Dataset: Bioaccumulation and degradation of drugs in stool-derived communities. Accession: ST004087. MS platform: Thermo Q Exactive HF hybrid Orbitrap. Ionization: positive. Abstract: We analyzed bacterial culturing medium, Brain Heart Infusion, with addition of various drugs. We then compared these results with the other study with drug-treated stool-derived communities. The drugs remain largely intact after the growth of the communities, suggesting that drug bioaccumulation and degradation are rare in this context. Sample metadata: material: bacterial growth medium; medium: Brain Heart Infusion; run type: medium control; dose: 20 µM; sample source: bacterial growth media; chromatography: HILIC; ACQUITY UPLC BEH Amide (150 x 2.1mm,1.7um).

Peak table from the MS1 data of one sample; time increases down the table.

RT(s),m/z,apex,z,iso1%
20,72.0813,3.8e6,-,-
20,238.2278,3.5e6,-,-
20,142.9620,2.9e6,1,12
20,235.9131,2.5e6,-,-
20,140.9618,2.4e6,-,-
20,233.9149,2.2e6,-,-
20,111.9686,1.9e6,-,-
20,144.1384,1.8e6,-,-
20,88.0761,1.8e6,-,-
20,366.7984,1.5e6,-,-
20,115.1232,1.4e6,-,-
20,145.9792,1.3e6,-,-
20,100.9324,1.2e6,-,-
20,112.0953,1.0e6,-,-
20,98.0140,1.0e6,-,-
20,98.0968,8.5e5,-,-
20,212.0741,7.9e5,-,-
20,141.9520,7.8e5,-,-
20,129.1024,7.2e5,-,-
20,130.0976,7.1e5,-,-
20,147.9774,7.1e5,-,-
20,137.1074,6.7e5,-,-
20,70.0656,6.6e5,-,-
20,118.1229,6.5e5,-,-
20,141.9895,5.4e5,-,-
20,163.9906,5.1e5,-,-
20,96.9616,5.1e5,-,-
20,142.1227,5.0e5,-,-
20,147.0135,4.6e5,-,-
20,210.0584,4.6e5,-,-
20,158.1177,4.6e5,-,-
20,141.9286,3.9e5,-,-
20,98.9695,3.6e5,-,-
21,285.8936,3.9e6,-,-
21,336.8028,2.9e6,-,-
21,464.7227,2.9e6,1,19
21,118.0653,2.7e6,1,12
21,86.0968,2.7e6,-,-
21,505.7492,2.1e6,-,-
21,142.9591,1.8e6,1,18
21,303.9042,1.7e6,-,-
21,364.7977,1.7e6,-,-
21,72.9376,1.6e6,-,-
21,223.9884,1.6e6,-,-
21,286.8916,1.3e6,-,-
21,145.9544,1.3e6,-,-
21,128.9509,1.0e6,-,-
21,161.9697,9.9e5,-,-
21,291.8846,9.5e5,-,-
21,95.9738,9.3e5,-,-
21,116.9722,9.1e5,-,-
21,318.8867,8.1e5,-,-
21,462.7273,7.4e5,-,-
21,114.9644,5.7e5,-,-
21,377.8293,5.5e5,-,-
21,98.9618,5.2e5,-,-
21,503.7538,5.0e5,-,-
21,334.8076,4.9e5,-,-
21,368.7936,4.5e5,-,-
21,160.9695,4.5e5,-,-
21,163.9650,4.4e5,-,-
21,403.8288,4.1e5,1,42
21,96.9722,4.0e5,-,-
21,314.8497,3.9e5,-,-
21,136.0619,3.6e5,-,-
21,112.9563,3.6e5,-,-
21,623.6844,3.2e5,-,-
21,124.0870,3.4e6,-,-
21,143.9591,3.4e6,-,-
21,326.9201,2.9e6,-,-
21,140.9958,2.9e6,-,-
21,141.9834,2.4e6,-,-
21,166.0975,1.9e6,-,-
21,405.8242,1.8e6,-,-
21,180.1595,1.8e6,-,-
21,142.9912,1.3e6,-,-
21,332.9111,1.2e6,-,-
21,327.9181,1.1e6,-,-
21,433.8192,1.0e6,-,-
21,357.8235,9.9e5,-,-
21,188.9786,9.9e5,-,-
21,130.9665,6.7e5,-,-
21,125.9724,6.1e5,-,-
21,89.0601,6.0e5,-,-
21,400.8453,5.9e5,-,-
21,177.9797,5.7e5,-,-
21,313.9288,5.2e5,-,-
21,304.9023,4.7e5,-,-
21,202.9961,4.5e5,-,-
21,150.0584,3.5e5,-,-
21,218.1540,3.5e5,-,-
21,114.9565,3.4e5,-,-
21,536.1657,2.0e6,1,49
21,107.0706,1.0e6,-,-
21,610.1843,4.7e5,-,-
21,708.5110,4.6e5,-,-
21,611.1845,4.4e5,-,-
21,152.9949,4.3e5,-,-
21,663.4537,3.9e5,1,44
21,538.7230,3.9e5,-,-
